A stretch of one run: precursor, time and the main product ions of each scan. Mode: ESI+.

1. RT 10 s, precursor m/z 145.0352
{"mz_array": [142.8510, 126.9556, 122.0194, 121.9662, 120.9811, 108.0611, 103.9558, 102.9701, 97.0079, 86.9733, 86.9562, 85.9633, 85.0373, 84.9599, 72.0811, 62.9297, 56.9654],
 "intensity_array": [2, 3, 100, 23, 6, 1, 2, 13, 6, 1, 1, 2, 1, 75, 2, 1, 1]}

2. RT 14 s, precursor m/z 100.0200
{"mz_array": [95.0189, 83.0144, 82.0139, 78.0093, 77.0086, 59.9990, 58.9983, 58.9538],
 "intensity_array": [7, 6, 100, 3, 43, 4, 60, 3]}

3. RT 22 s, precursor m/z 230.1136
{"mz_array": [230.1152, 213.1597, 212.1047, 211.1072, 194.0823, 193.0973, 184.1324, 184.1087, 182.0804, 175.0866, 159.0767, 152.0712, 144.0774, 142.1230, 141.0656, 140.0705, 139.0863, 127.0319, 116.0708, 115.0867, 114.0914, 114.0665, 113.0710, 102.0551, 101.0596, 100.0758, 98.0603, 90.0551, 87.0442, 86.0599, 84.0809, 81.0337, 74.0603, 72.0812, 72.0447, 70.0655],
 "intensity_array": [100, 4, 6, 4, 2, 3, 2, 13, 3, 2, 6, 3, 2, 2, 2, 3, 2, 2, 3, 5, 8, 3, 2, 2, 2, 83, 3, 4, 4, 3, 5, 10, 3, 6, 3, 16]}

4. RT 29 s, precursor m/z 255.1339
{"mz_array": [255.1365, 238.1199, 238.0711, 237.1234, 236.1286, 211.1445, 210.1123, 209.1289, 208.0599, 196.0966, 195.1137, 192.0651, 191.1187, 156.0656, 155.0816, 154.0866, 154.0502, 140.0819, 138.0546, 136.0759, 130.0865, 129.0547, 127.0394, 126.0551, 116.0709, 111.0444, 109.0284, 101.0599, 100.0754, 85.0287, 84.0810, 83.0494, 81.0338, 70.0655, 69.0340, 55.0548],
 "intensity_array": [100, 4, 14, 26, 5, 13, 12, 19, 5, 11, 4, 9, 5, 5, 14, 27, 4, 4, 5, 15, 12, 6, 4, 9, 4, 10, 5, 19, 4, 10, 39, 13, 15, 21, 12, 12]}

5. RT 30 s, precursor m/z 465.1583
{"mz_array": [465.1581, 84.0811, 70.0658, 55.0595],
 "intensity_array": [100, 32, 13, 5]}

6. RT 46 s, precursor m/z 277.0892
{"mz_array": [277.0895, 253.8815, 215.9008, 197.8906, 166.0639, 145.1254],
 "intensity_array": [100, 14, 4, 5, 4, 3]}

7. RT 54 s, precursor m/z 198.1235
{"mz_array": [198.1257, 180.1135, 174.9852, 121.9632, 100.0755, 92.0791, 89.0417, 84.0807, 74.0968, 70.0655, 59.0419],
 "intensity_array": [100, 95, 6, 5, 6, 4, 8, 5, 27, 5, 4]}

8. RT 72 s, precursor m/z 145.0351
{"mz_array": [143.0731, 137.9460, 126.9556, 122.0192, 121.9661, 120.9816, 117.0699, 103.0542, 102.9701, 97.0078, 85.9631, 84.9598, 72.0811, 62.9295, 56.9652],
 "intensity_array": [7, 1, 3, 100, 19, 2, 14, 2, 15, 8, 2, 74, 3, 2, 1]}

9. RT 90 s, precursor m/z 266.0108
{"mz_array": [232.1794, 214.9637, 212.9841, 210.9230, 194.9737, 192.9109, 180.0244, 174.9006, 141.1483, 120.0807, 107.0492, 84.9598, 72.9374, 50.9072],
 "intensity_array": [4, 7, 5, 5, 13, 4, 3, 4, 3, 41, 100, 5, 6, 3]}

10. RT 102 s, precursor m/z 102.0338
{"mz_array": [97.0076, 84.9598, 79.0180, 78.9974, 74.0603, 71.9522, 70.0131, 60.9581, 60.0449, 59.0609, 57.0705, 56.9653],
 "intensity_array": [12, 100, 2, 1, 4, 17, 1, 5, 4, 1, 1, 21]}

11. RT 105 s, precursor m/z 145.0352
{"mz_array": [134.0697, 130.9968, 126.9545, 122.0193, 121.9664, 120.9809, 120.0247, 109.9404, 102.9703, 97.0078, 85.9634, 85.0287, 84.9599, 73.0345, 72.0812, 63.0566, 62.9294],
 "intensity_array": [2, 2, 2, 100, 26, 4, 2, 2, 16, 4, 2, 2, 75, 2, 2, 1, 2]}

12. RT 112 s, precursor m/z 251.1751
{"mz_array": [251.1755, 233.0924, 232.9285, 162.8122, 158.9275, 151.1228, 84.9597, 78.0650],
 "intensity_array": [100, 2, 13, 2, 3, 13, 4, 3]}

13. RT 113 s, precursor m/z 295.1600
{"mz_array": [195.1126, 136.0757, 114.9644],
 "intensity_array": [22, 100, 5]}

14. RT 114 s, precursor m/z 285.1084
{"mz_array": [197.1283, 134.0965, 130.0866, 84.0809],
 "intensity_array": [26, 100, 22, 28]}

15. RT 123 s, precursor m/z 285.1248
{"mz_array": [285.1258, 249.9801, 185.0742, 134.0970, 101.0601, 84.0810],
 "intensity_array": [100, 9, 17, 11, 12, 11]}

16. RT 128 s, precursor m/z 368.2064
{"mz_array": [368.2074, 86.0966, 84.0813, 56.9807],
 "intensity_array": [100, 5, 11, 6]}

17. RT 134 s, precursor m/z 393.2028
{"mz_array": [393.2016, 300.4532, 262.4325, 204.3934, 201.4206, 192.5509, 134.7871, 117.4848, 86.0965, 84.0811, 60.8246],
 "intensity_array": [100, 7, 6, 7, 5, 6, 6, 6, 23, 26, 5]}

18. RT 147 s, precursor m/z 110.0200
{"mz_array": [105.0033, 97.0096, 96.8571, 96.0093, 90.0539, 88.0046, 87.0042, 86.0066, 83.0603, 83.0494, 81.0699, 81.0339, 81.0057, 79.0544, 77.9990, 72.9374, 69.0992, 67.0546, 55.0546],
 "intensity_array": [2, 2, 1, 11, 1, 2, 100, 1, 2, 1, 2, 2, 1, 1, 12, 2, 1, 6, 1]}

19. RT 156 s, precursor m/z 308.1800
{"mz_array": [211.8694, 208.1335, 191.1160, 190.1222, 154.8961, 134.0121, 125.1338, 101.0600, 84.0812, 70.0656, 66.9402, 55.0548],
 "intensity_array": [44, 95, 46, 58, 49, 40, 40, 47, 100, 52, 35, 51]}

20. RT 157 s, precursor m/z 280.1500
{"mz_array": [280.1535, 237.7833, 225.0212, 203.1068, 140.8238, 84.0812, 83.8776, 70.0656, 52.9707],
 "intensity_array": [100, 18, 16, 34, 22, 18, 16, 20, 16]}

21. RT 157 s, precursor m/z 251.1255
{"mz_array": [251.1251, 234.1493, 232.9282, 193.9384, 70.0653],
 "intensity_array": [100, 13, 5, 3, 5]}

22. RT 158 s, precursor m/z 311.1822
{"mz_array": [135.0576, 84.0808],
 "intensity_array": [50, 100]}

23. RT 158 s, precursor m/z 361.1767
{"mz_array": [361.1742, 261.1235, 101.0598, 86.0966, 70.0655],
 "intensity_array": [100, 90, 6, 10, 9]}

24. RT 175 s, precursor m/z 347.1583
{"mz_array": [347.1581, 305.9422, 297.0744, 249.2076, 247.1436, 222.0739, 204.0634, 164.8068, 148.0733, 97.0648, 91.9139, 76.9330, 65.0373],
 "intensity_array": [100, 6, 8, 6, 7, 11, 26, 6, 7, 6, 6, 5, 5]}

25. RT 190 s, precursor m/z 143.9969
{"mz_array": [143.9970, 125.9863, 122.0194, 121.9663, 120.9809, 120.0237, 102.9704, 97.0077, 88.0234, 84.9599, 79.0182, 62.9295, 60.9582, 56.9652],
 "intensity_array": [1, 1, 19, 8, 5, 17, 15, 5, 1, 100, 3, 1, 1, 1]}

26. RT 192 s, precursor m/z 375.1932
{"mz_array": [375.1917, 315.1344, 171.0637, 170.0602, 72.0809, 70.0655],
 "intensity_array": [19, 5, 17, 100, 3, 3]}

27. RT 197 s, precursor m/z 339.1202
{"mz_array": [339.1215, 311.1947, 124.0761, 107.0496, 84.0809, 75.0264, 63.0513, 53.9779],
 "intensity_array": [100, 7, 11, 7, 12, 11, 5, 6]}

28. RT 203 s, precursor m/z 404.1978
{"mz_array": [327.1671, 202.0839, 184.0736, 148.0728],
 "intensity_array": [43, 100, 7, 32]}

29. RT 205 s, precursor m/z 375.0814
{"mz_array": [375.0826, 331.0926, 232.0930, 128.0534, 112.9029],
 "intensity_array": [100, 14, 6, 6, 6]}

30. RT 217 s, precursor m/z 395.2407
{"mz_array": [395.2413, 385.0484, 367.0399, 355.0462, 299.8801, 223.1506, 154.9166, 93.1151, 53.0316],
 "intensity_array": [100, 44, 41, 29, 6, 5, 5, 5, 4]}

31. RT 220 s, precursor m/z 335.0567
{"mz_array": [335.0612, 302.1587, 210.1127, 161.9568, 96.8850],
 "intensity_array": [100, 4, 15, 4, 3]}

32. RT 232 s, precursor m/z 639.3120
{"mz_array": [514.2273, 470.2364, 389.1456, 345.1548, 224.0662, 212.0663, 206.2001, 143.1300, 140.0682, 139.1445, 79.0335, 63.0494],
 "intensity_array": [25, 9, 38, 100, 54, 41, 5, 5, 13, 5, 5, 4]}

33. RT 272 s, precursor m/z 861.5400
{"mz_array": [565.8548, 454.2632, 453.2589, 432.2822, 431.2761, 337.2551, 91.9145],
 "intensity_array": [1, 14, 100, 2, 14, 1, 1]}

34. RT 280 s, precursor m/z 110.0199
{"mz_array": [97.0099, 96.0098, 88.0234, 88.0047, 87.0042, 81.0703, 79.0545, 77.9990, 72.9379, 72.0660, 67.0546, 55.9352, 55.0549],
 "intensity_array": [2, 7, 2, 5, 100, 2, 2, 13, 2, 1, 16, 1, 3]}

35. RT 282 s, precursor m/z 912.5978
{"mz_array": [592.1246, 568.1221, 537.1086, 505.3156, 504.3121, 503.3001, 502.2924, 498.4418, 467.9354, 432.2803, 431.2774, 344.9049, 342.1646, 329.4003, 262.9286, 162.0562, 85.9755],
 "intensity_array": [3, 2, 3, 15, 100, 11, 4, 2, 3, 9, 68, 2, 3, 2, 2, 2, 2]}

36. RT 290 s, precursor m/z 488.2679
{"mz_array": [465.2507, 464.2413, 447.2411, 293.2447, 118.0829, 82.9451, 80.9480, 51.9537],
 "intensity_array": [60, 8, 23, 6, 6, 28, 100, 4]}

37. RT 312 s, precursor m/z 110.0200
{"mz_array": [98.0137, 97.0099, 96.0094, 91.9130, 90.9478, 88.0044, 87.0041, 86.0063, 81.0701, 77.9989, 72.9374, 69.0451, 67.0546],
 "intensity_array": [1, 1, 12, 1, 1, 6, 100, 2, 2, 10, 2, 2, 14]}

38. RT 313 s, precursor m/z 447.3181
{"mz_array": [447.3188, 273.2866, 153.1003, 92.0528, 91.9124, 75.0267],
 "intensity_array": [100, 4, 5, 5, 5, 25]}

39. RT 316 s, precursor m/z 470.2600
{"mz_array": [470.2588, 448.2442, 447.2421, 430.2370, 429.2310, 401.3615, 216.2392, 171.1180, 80.9481, 79.0833, 77.0223, 53.9271],
 "intensity_array": [6, 13, 100, 5, 32, 2, 1, 1, 14, 1, 2, 1]}

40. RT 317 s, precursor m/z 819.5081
{"mz_array": [752.4272, 690.9290, 448.2439, 447.2418, 430.2350, 429.2280, 402.0666, 274.8863, 76.9981, 53.8944],
 "intensity_array": [3, 3, 16, 100, 3, 24, 2, 2, 2, 2]}

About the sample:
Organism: Rattus norvegicus
MS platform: Q Exactive
Preparation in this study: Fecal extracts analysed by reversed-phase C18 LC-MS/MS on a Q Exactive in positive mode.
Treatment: prebiotic diet
Material: feces
Data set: ONR Primary - Rat - fecal
